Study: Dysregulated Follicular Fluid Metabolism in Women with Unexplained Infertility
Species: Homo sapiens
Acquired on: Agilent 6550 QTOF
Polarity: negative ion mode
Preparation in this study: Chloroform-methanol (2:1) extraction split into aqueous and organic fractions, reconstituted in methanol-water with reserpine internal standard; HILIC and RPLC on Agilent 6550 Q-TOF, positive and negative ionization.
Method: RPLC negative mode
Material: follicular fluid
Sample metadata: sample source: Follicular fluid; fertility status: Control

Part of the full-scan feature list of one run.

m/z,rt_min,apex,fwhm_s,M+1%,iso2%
216.9195,17.61,8.4e2,30,-,-
180.9699,17.61,8.4e2,7,-,-
236.8937,17.61,7.8e2,12,-,-
286.8771,17.61,4.3e2,22,-,-
220.9245,17.63,1.6e3,33,-,-
184.8742,17.63,1.3e3,59,-,-
184.9486,17.63,1.2e3,38,-,-
152.9769,17.63,1.1e3,40,-,-
232.9318,17.63,9.7e2,8,-,-
332.9152,17.63,6.2e2,21,-,-
222.9215,17.63,5.1e2,47,-,-
225.8399,17.63,3.5e2,8,-,-
234.9296,17.64,2.8e3,72,-,-
130.9231,17.64,2.5e3,36,-,-
270.9061,17.64,2.1e3,154,-,-
170.8381,17.64,1.1e3,10,-,-
124.8898,17.64,3.0e2,13,-,-
176.9133,17.66,1.5e3,29,-,-
116.9488,17.66,9.9e2,19,-,-
296.9050,17.66,4.9e2,26,-,-
194.9263,17.68,2.1e3,40,-,-
125.8716,17.68,5.9e2,43,-,-
270.9823,17.68,3.7e2,9,-,-
208.9004,17.71,2.2e3,34,-,-
250.8982,17.71,6.6e2,19,-,-
280.9354,17.71,5.1e2,34,-,-
281.2455,17.71,3.8e2,14,-,-
190.9346,17.73,4.5e2,9,-,-
154.9888,17.74,6.8e2,32,-,-
214.9239,17.74,5.9e2,12,-,-
256.7665,17.74,3.8e2,7,-,-
108.8990,17.74,2.9e2,13,-,-
252.9404,17.76,1.2e3,90,-,-
268.9109,17.76,9.7e2,35,-,-
272.9021,17.76,8.0e2,74,-,-
272.9046,17.78,8.2e2,18,-,-
246.9239,17.78,4.2e2,8,-,-
266.7978,17.79,4.4e2,11,-,-
256.8215,17.79,4.2e2,9,-,-
235.0023,17.79,3.8e2,11,-,-
261.8124,17.79,3.4e2,18,-,-
331.9172,17.81,7.5e2,62,-,-
217.8473,17.81,5.9e2,9,-,-
170.9841,17.83,7.0e2,7,-,-
230.9543,17.83,5.0e2,18,-,-
218.9843,17.83,4.7e2,21,-,-
204.9876,17.83,4.5e2,25,-,-
188.9794,17.84,9.0e2,25,-,-
312.8826,17.84,6.2e2,8,-,-
284.9942,17.84,3.4e2,8,-,-
253.8256,17.84,3.3e2,11,-,-
220.9852,17.86,7.3e2,16,-,-
284.9985,17.86,5.2e2,30,-,-
235.9310,17.86,4.5e2,23,-,-
170.8386,17.88,8.6e2,13,-,-
158.8928,17.88,8.6e2,18,-,-
176.9943,17.88,3.6e2,10,-,-
135.8931,17.88,3.5e2,9,-,-
132.9879,17.88,3.4e2,11,-,-
250.8958,17.93,5.5e2,7,-,-
238.9766,17.93,4.6e2,21,-,-
218.9297,17.94,9.6e2,16,-,-
310.8800,17.94,4.2e2,5,-,-
159.8458,17.96,8.9e2,15,-,-
268.7967,17.96,3.9e2,8,-,-
232.9263,17.98,8.6e2,12,-,-
190.8866,17.98,6.0e2,8,-,-
110.9039,17.98,5.9e2,15,-,-
192.8834,17.99,1.2e3,56,-,-
130.9905,17.99,7.6e2,17,-,-
217.8483,17.99,6.4e2,5,-,-
115.9160,17.99,3.0e2,10,-,-
168.8333,18.01,7.3e2,19,-,-
222.8416,18.01,6.0e2,42,-,-
253.8212,18.01,3.0e2,10,-,-
170.8814,18.03,1.3e3,46,-,-
168.8381,18.03,6.8e2,15,-,-
118.0277,18.03,5.0e2,28,-,-
198.9514,18.03,3.9e2,9,-,-
377.0834,18.03,3.6e2,16,-,-
236.9120,18.04,7.7e2,11,-,-
190.8892,18.04,6.6e2,24,-,-
266.7979,18.04,3.6e2,9,-,-
310.9049,18.04,3.2e2,10,-,-
112.9035,18.06,6.5e2,46,-,-
140.9523,18.06,3.5e2,6,-,-
207.8342,18.11,8.2e2,70,-,-
172.8779,18.11,6.2e2,48,-,-
172.9552,18.11,5.8e2,50,-,-
126.9024,18.11,3.2e2,8,-,-
170.8318,18.14,8.6e2,13,-,-
177.8416,18.14,6.5e2,59,-,-
264.7793,18.16,4.9e2,29,-,-
230.8361,18.16,4.5e2,8,-,-
230.9854,18.18,6.1e2,19,-,-
194.8808,18.18,4.5e2,5,-,-
176.9592,18.19,3.0e2,10,-,-
272.9047,18.21,6.7e2,11,-,-
212.8889,18.21,4.9e2,6,-,-
264.9903,18.23,2.6e2,12,-,-
